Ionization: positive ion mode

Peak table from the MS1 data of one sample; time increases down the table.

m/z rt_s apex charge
874.552 636 5.7e4 -
349.182 636 4.1e4 1
828.550 636 4.0e4 -
900.569 636 2.7e4 -
808.868 636 2.6e4 -
261.130 636 2.6e4 -
305.154 636 2.4e4 -
854.561 636 1.6e4 -
393.208 636 1.5e4 -
783.069 636 1.4e4 -
524.273 636 1.4e4 -
804.551 636 8.0e4 1
794.580 636 7.8e4 -
728.522 636 4.7e4 1
344.873 636 4.1e4 -
723.495 636 2.9e4 -
830.560 636 2.6e4 -
666.473 636 1.9e4 -
818.593 636 1.8e4 -
860.613 636 1.5e4 1
858.589 636 1.4e4 -
437.237 636 1.2e4 -
749.513 636 1.1e4 -
894.538 636 7.8e3 -
742.529 636 5.4e4 1
703.844 636 4.9e4 -
792.562 636 4.6e4 2
786.881 636 4.5e4 -
844.530 636 4.4e4 -
751.050 636 3.7e4 -
232.927 636 3.1e4 -
474.831 636 2.9e4 -
779.050 636 2.9e4 1
198.939 636 2.7e4 -
791.553 636 2.7e4 2
425.782 636 2.4e4 1
494.809 636 2.4e4 -
764.542 636 2.2e4 1
273.917 636 2.0e4 -
777.551 636 1.7e4 -
806.081 636 1.5e4 -
765.058 636 1.5e4 -
736.583 636 1.2e4 -
785.069 636 1.2e4 -
868.535 636 1.1e4 1
362.760 636 1.1e4 -
829.534 636 1.1e4 -
758.038 636 1.0e4 -
856.570 636 9.5e3 -
257.939 636 9.3e3 -
738.525 636 8.7e3 -
820.608 636 8.6e3 -
223.987 636 7.4e3 -
504.344 636 1.2e5 1
706.538 636 1.2e5 1
744.572 636 1.1e5 -
758.849 636 9.0e4 1
750.535 636 8.5e4 1
411.769 636 8.4e4 2
774.606 636 8.1e4 1
184.072 636 7.9e4 -
724.519 636 7.7e4 -
752.555 636 7.4e4 -
814.632 636 7.1e4 1
506.358 636 6.4e4 1
372.271 636 6.2e4 -
720.561 636 5.5e4 -
319.194 636 5.4e4 1
773.611 636 5.2e4 -
718.572 636 4.9e4 1
796.620 636 4.7e4 1
385.754 636 4.7e4 2
770.607 636 4.6e4 -
391.775 636 4.4e4 2
702.544 636 4.3e4 -
392.779 636 4.3e4 -
321.211 636 4.1e4 1
424.776 636 4.0e4 2
745.594 636 3.8e4 -
689.557 636 3.8e4 -
603.534 636 3.8e4 1
721.575 636 3.6e4 -
464.746 636 3.3e4 2
380.266 636 3.0e4 2
405.785 636 2.7e4 2
463.742 636 2.7e4 2
386.759 636 2.6e4 -
364.259 636 2.3e4 -
395.756 636 2.2e4 2
838.623 636 2.2e4 1
577.518 636 2.2e4 1
870.541 636 2.2e4 -
837.614 636 2.0e4 -
404.786 636 1.9e4 2
776.553 636 1.9e4 -
753.537 636 1.8e4 -
381.742 636 1.7e4 2
410.761 636 1.7e4 -
336.219 636 1.6e4 -
361.271 636 1.6e4 -
716.513 636 1.5e4 -
731.601 636 1.4e4 -
700.527 636 1.4e4 -
701.549 636 1.3e4 -
384.289 636 1.3e4 -
422.231 636 1.2e4 -
717.584 636 1.2e4 -
331.842 636 1.2e4 -
426.290 636 1.2e4 2
794.073 636 1.1e4 -
800.626 636 1.1e4 -
476.747 636 1.0e4 -
385.281 636 1.0e4 -
346.259 636 9.9e3 -
382.749 636 9.4e3 -
416.790 636 8.9e3 -
490.818 636 8.9e3 -
360.219 636 8.6e3 -
492.344 636 8.6e3 -
532.378 636 8.1e3 -
293.177 636 7.1e3 -
141.983 637 7.2e4 -
230.889 637 4.7e4 -
271.913 637 4.3e4 -
343.284 637 3.5e4 2
627.528 637 2.7e4 1
575.502 637 2.3e4 1
601.519 637 1.9e4 1
242.913 637 1.7e4 -
394.750 637 1.6e4 2
378.749 637 1.5e4 -
421.227 637 1.5e4 -
143.979 637 1.2e4 -
347.816 637 1.1e4 -
403.754 637 9.9e3 -
414.792 637 9.5e3 -
264.268 637 9.0e3 -
802.513 637 8.9e3 -
822.637 637 8.7e3 -
473.235 637 7.4e3 -
625.513 637 7.3e3 -
370.249 637 7.3e3 -
471.719 637 7.0e3 -
407.756 637 2.2e4 -
100.956 637 1.7e4 -
370.746 637 1.4e4 -
335.167 637 1.2e4 -
299.886 637 1.2e4 -
408.774 637 9.2e3 -
303.882 637 8.9e3 -
137.987 637 8.3e4 1
98.961 637 4.2e4 -
165.986 637 3.1e4 -
124.956 637 1.7e4 -
248.897 637 1.0e4 -
167.984 637 8.6e3 -
407.254 637 7.2e3 -
96.961 638 5.5e4 -
943.395 638 2.7e4 -
163.989 638 2.3e4 -
945.399 638 1.8e4 -
969.411 638 1.3e4 1
971.424 638 1.3e4 -
941.395 638 1.2e4 -
261.891 638 6.6e3 -
230.138 638 4.0e4 1
131.928 638 3.1e4 -
225.911 638 2.5e4 1
174.954 638 2.4e4 -
90.507 638 2.2e4 -
369.349 638 2.1e4 -
133.927 638 1.3e4 -
238.943 638 9.9e3 -
197.915 638 8.8e3 -
91.504 638 8.8e3 -
156.984 638 7.1e3 -
127.967 638 6.8e3 -
172.956 638 4.6e4 -
241.884 638 2.7e4 -
278.891 638 1.1e4 -
163.098 638 9.8e3 -
165.112 638 9.3e3 -
186.954 638 9.3e3 -
237.862 638 7.6e3 -
124.086 639 5.8e4 -
142.976 639 4.4e4 -
247.163 639 1.8e4 -
111.983 639 1.8e4 -
184.002 639 1.6e4 -
115.962 639 1.6e4 -
125.082 639 1.2e4 -
99.512 639 6.9e3 -
169.977 639 2.8e4 -
239.962 639 1.3e4 -
272.933 639 8.8e3 -
279.089 639 7.1e3 -
89.507 639 4.0e4 -
68.993 639 1.2e4 -
61.008 639 8.8e3 -
149.955 640 7.0e3 -
81.520 640 2.4e4 -
258.887 640 1.3e4 -
112.955 641 2.7e4 -
275.888 641 1.5e4 -
118.064 641 1.1e4 -
98.512 641 7.1e3 -
158.961 641 8.0e4 -
123.040 641 1.6e4 -
239.966 641 1.5e4 -
176.970 641 7.5e3 -
82.014 641 7.9e3 -
219.899 642 3.2e4 -
392.814 642 1.2e4 -
276.895 642 8.6e3 -
156.040 642 7.5e3 -
167.012 642 2.0e4 -
260.925 643 2.1e4 -
171.992 643 1.5e4 -
297.874 643 9.4e3 -
97.991 643 6.2e4 -
208.943 643 3.3e4 -
131.969 643 9.9e3 -
148.976 644 6.8e3 -
236.939 647 1.0e4 -
302.925 648 7.9e3 -
219.899 649 1.2e4 -
218.974 650 1.3e4 -
236.939 650 9.1e3 -
219.896 653 9.3e3 -
318.898 653 8.7e3 1
276.895 653 9.0e3 -
279.092 653 7.0e3 -
154.989 655 6.3e4 -
114.965 657 1.2e4 -
259.895 657 8.8e3 -
234.946 657 7.1e3 -
259.892 658 8.5e3 -
142.971 659 1.2e4 -
232.930 660 8.3e4 -
215.922 660 3.2e4 -
88.953 660 2.1e4 -
77.039 660 1.0e4 -
350.835 660 8.6e3 -
88.021 660 8.4e3 -
131.085 660 8.2e3 -
100.111 660 8.0e3 -
182.985 660 3.6e4 -
287.888 660 1.9e4 -
200.995 660 1.1e4 -
255.942 661 1.0e4 -
111.969 663 1.1e4 -
255.938 663 1.0e4 -
276.895 663 7.1e3 -
259.895 665 7.3e3 -
142.972 666 1.2e4 -
97.968 668 1.8e4 -
236.939 673 8.6e3 -
238.887 690 9.5e4 -
316.055 690 3.2e4 -
88.953 690 2.5e4 -
77.039 690 2.0e4 -
198.941 690 1.6e4 -
188.919 690 1.4e4 -
100.111 690 1.0e4 -
231.907 690 7.9e3 -
368.846 690 7.1e3 -
255.945 693 8.0e3 -
271.916 695 8.6e3 -
273.955 700 1.1e4 -
273.951 705 1.2e4 -
218.151 711 1.4e4 -
